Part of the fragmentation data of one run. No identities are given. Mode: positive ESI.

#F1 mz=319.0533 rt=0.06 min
# top [over 70%]
231.9951,250.0055
# high [30 to 70%]
217.1863,255.0114
# mid [10 to 30%]
273.0219
# low [up to 10%]
187.7876,213.9848

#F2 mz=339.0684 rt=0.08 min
# top [over 70%]
316.0526
# high [30 to 70%]
84.9603
# mid [10 to 30%]
221.1103,288.0572,298.0420,306.0682,334.0631
# low [up to 10%]
102.9706,120.9810,339.0692

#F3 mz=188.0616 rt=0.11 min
# top [over 70%]
57.0706
# high [30 to 70%]
165.0457,174.0510
# mid [10 to 30%]
137.0144,146.0197
# low [up to 10%]
55.9351,56.9355,84.0448,105.9350,123.9456,124.9459,146.9611,156.0403,163.9403,164.9422,181.9508,182.9529

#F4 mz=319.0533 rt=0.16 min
# top [over 70%]
231.9950,250.0056
# high [30 to 70%]
255.0108
# mid [10 to 30%]
220.8916,220.9185,273.0212
# low [up to 10%]
111.0788,213.9845,220.8760,220.9073,220.9283,296.0710,305.1036

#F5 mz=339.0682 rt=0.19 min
# top [over 70%]
316.0524
# high [30 to 70%]
84.9602
# mid [10 to 30%]
102.9705,288.0572,298.0418,334.0631
# low [up to 10%]
120.9809,306.0681

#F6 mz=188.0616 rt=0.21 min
# top [over 70%]
57.0706
# high [30 to 70%]
165.0457,174.0509
# mid [10 to 30%]
137.0144,146.0198
# low [up to 10%]
55.9351,90.9481,105.9349,123.9456,124.9458,128.0706,128.9507,146.9612,156.0402,163.9403,164.9419,181.9506,182.9524

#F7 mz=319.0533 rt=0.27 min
# top [over 70%]
231.9951,250.0055
# high [30 to 70%]
255.0107
# mid [10 to 30%]
220.9034,220.9169,220.9279,273.0209
# low [up to 10%]
52.0535,60.0339,87.9055,142.1426,205.0001,213.9847,220.0995,220.8866,220.9378,254.1039,296.0706

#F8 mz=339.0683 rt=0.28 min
# top [over 70%]
316.0524
# high [30 to 70%]
84.9602
# mid [10 to 30%]
102.9707,288.0572,298.0411,306.0686,334.0638
# low [up to 10%]
120.9813,339.0685

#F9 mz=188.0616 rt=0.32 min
# top [over 70%]
57.0706
# high [30 to 70%]
165.0457,174.0510
# mid [10 to 30%]
137.0145,146.0197,163.9402,182.9525
# low [up to 10%]
55.9351,56.9356,105.9352,123.9456,124.9458,128.0708,128.9512,146.9615,156.0404,164.9419,181.9508

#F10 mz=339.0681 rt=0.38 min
# top [over 70%]
316.0523
# high [30 to 70%]
84.9602
# mid [10 to 30%]
102.9705,288.0576,298.0408,306.0681,334.0629
# low [up to 10%]
120.9807,339.0678

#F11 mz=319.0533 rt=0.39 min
# top [over 70%]
231.9950,250.0054
# high [30 to 70%]
255.0111
# mid [10 to 30%]
218.8859,218.8996,273.0215
# low [up to 10%]
101.8877

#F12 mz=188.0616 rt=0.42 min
# top [over 70%]
57.0706
# high [30 to 70%]
137.0144,165.0457,174.0510
# mid [10 to 30%]
123.9453,146.0197,181.9505,182.9522
# low [up to 10%]
55.9351,56.9355,90.9481,105.9350,124.9459,128.9508,146.9613,156.0405,163.9402,164.9403

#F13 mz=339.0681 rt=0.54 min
# top [over 70%]
84.9603,316.0526
# mid [10 to 30%]
102.9707,220.1831,288.0575,298.0419,334.0625
# low [up to 10%]
120.9813,220.1963,270.0471,306.0681,339.0680

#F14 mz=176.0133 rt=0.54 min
# top [over 70%]
125.0025
# high [30 to 70%]
106.9922,158.0028
# mid [10 to 30%]
97.0080,176.0133
# low [up to 10%]
148.0184

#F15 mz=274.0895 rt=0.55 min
# top [over 70%]
232.9226,250.9275
# high [30 to 70%]
222.9299,223.9394
# mid [10 to 30%]
84.9603,176.9324,194.9437,204.9276,205.9289,221.1678,221.9307,249.9259,250.9632,251.0737
# low [up to 10%]
208.9546,220.9161,238.9262,240.9420

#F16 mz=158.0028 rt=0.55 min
# top [over 70%]
125.0026
# high [30 to 70%]
106.9923
# mid [10 to 30%]
78.9976,97.0080
# low [up to 10%]
95.0496,141.0004,158.0029

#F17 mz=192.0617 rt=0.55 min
# top [over 70%]
128.0193
# mid [10 to 30%]
110.0090,146.0298
# low [up to 10%]
82.0144,100.0248,151.0352

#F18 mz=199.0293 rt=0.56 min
# top [over 70%]
125.0026,158.0028
# high [30 to 70%]
106.9923,176.0134
# low [up to 10%]
84.9602,97.0080,130.0169

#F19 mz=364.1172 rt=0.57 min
# top [over 70%]
300.0747,318.0854
# mid [10 to 30%]
244.0123,262.0229,290.0904
# low [up to 10%]
216.0173,220.8945,234.0278,272.0802,322.9362,323.0900

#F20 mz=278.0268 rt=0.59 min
# top [over 70%]
231.9949,250.0054
# mid [10 to 30%]
255.0109
# low [up to 10%]
213.9844,236.9487,273.0215

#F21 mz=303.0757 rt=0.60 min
# top [over 70%]
239.0334
# high [30 to 70%]
257.0440
# mid [10 to 30%]
216.0176,234.0278
# low [up to 10%]
84.9602,215.9073,215.9207,238.9452,256.8820,262.0498,279.9171

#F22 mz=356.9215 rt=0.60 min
# top [over 70%]
316.0526,356.9218
# high [30 to 70%]
328.9269,346.9377
# mid [10 to 30%]
84.9603,298.0418,318.9420,333.8771,334.0629
# low [up to 10%]
102.9705,261.8937,279.9044,288.0577,289.8875,302.9475,306.8908,339.0704,351.8882

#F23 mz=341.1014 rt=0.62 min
# top [over 70%]
90.9771
# mid [10 to 30%]
204.9570,272.9443,300.0747,318.0853

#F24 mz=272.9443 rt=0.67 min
# top [over 70%]
90.9771
# mid [10 to 30%]
204.9569,215.8338,215.8472

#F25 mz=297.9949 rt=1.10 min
# top [over 70%]
274.9790
# high [30 to 70%]
196.0065
# mid [10 to 30%]
84.9602,169.9908,177.9956,251.9626,256.9688
# low [up to 10%]
194.0113,221.2213,221.2350,233.9908,252.0020,297.9962

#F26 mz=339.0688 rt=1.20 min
# top [over 70%]
84.9603,216.7965,316.0525
# mid [10 to 30%]
102.9706,288.0580,298.0414,334.0628
# low [up to 10%]
71.9963,87.8735,123.9493,268.1902,306.0681,339.0679

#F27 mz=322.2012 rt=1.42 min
# top [over 70%]
322.2011
# mid [10 to 30%]
219.1363
# low [up to 10%]
62.9969,76.9715,90.0373,123.1044,140.0164,176.0376,192.1743,196.0789,246.7640

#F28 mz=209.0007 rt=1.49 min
# top [over 70%]
167.9742
# high [30 to 70%]
144.9583,162.9687
# mid [10 to 30%]
57.0706,174.0513,185.9847
# low [up to 10%]
84.9602,135.0807,145.1013,149.0601,149.0962,150.0918,153.0408,165.0459,191.1071

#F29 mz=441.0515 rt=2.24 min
# top [over 70%]
441.0515
# mid [10 to 30%]
283.1286,285.1444
# low [up to 10%]
220.9094,220.9250,220.9357,220.9457,223.1081,226.0707,237.0873,240.0859,253.1183,255.1339,267.1340,271.0922,297.1453,299.1237,313.1396

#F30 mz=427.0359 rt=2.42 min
# top [over 70%]
427.0357
# high [30 to 70%]
269.1130
# mid [10 to 30%]
271.1287
# low [up to 10%]
212.0548,213.0869,237.0870,239.1026,241.1183,244.0817,257.0765,283.1283,285.1078,299.1234,300.1319

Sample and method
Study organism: Synechococcus and Environmental
MS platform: Q-Exactive HF
Preparation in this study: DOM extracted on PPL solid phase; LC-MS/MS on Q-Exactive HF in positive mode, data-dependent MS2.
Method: Q-Exactive HF, positive mode, MS2
Dataset: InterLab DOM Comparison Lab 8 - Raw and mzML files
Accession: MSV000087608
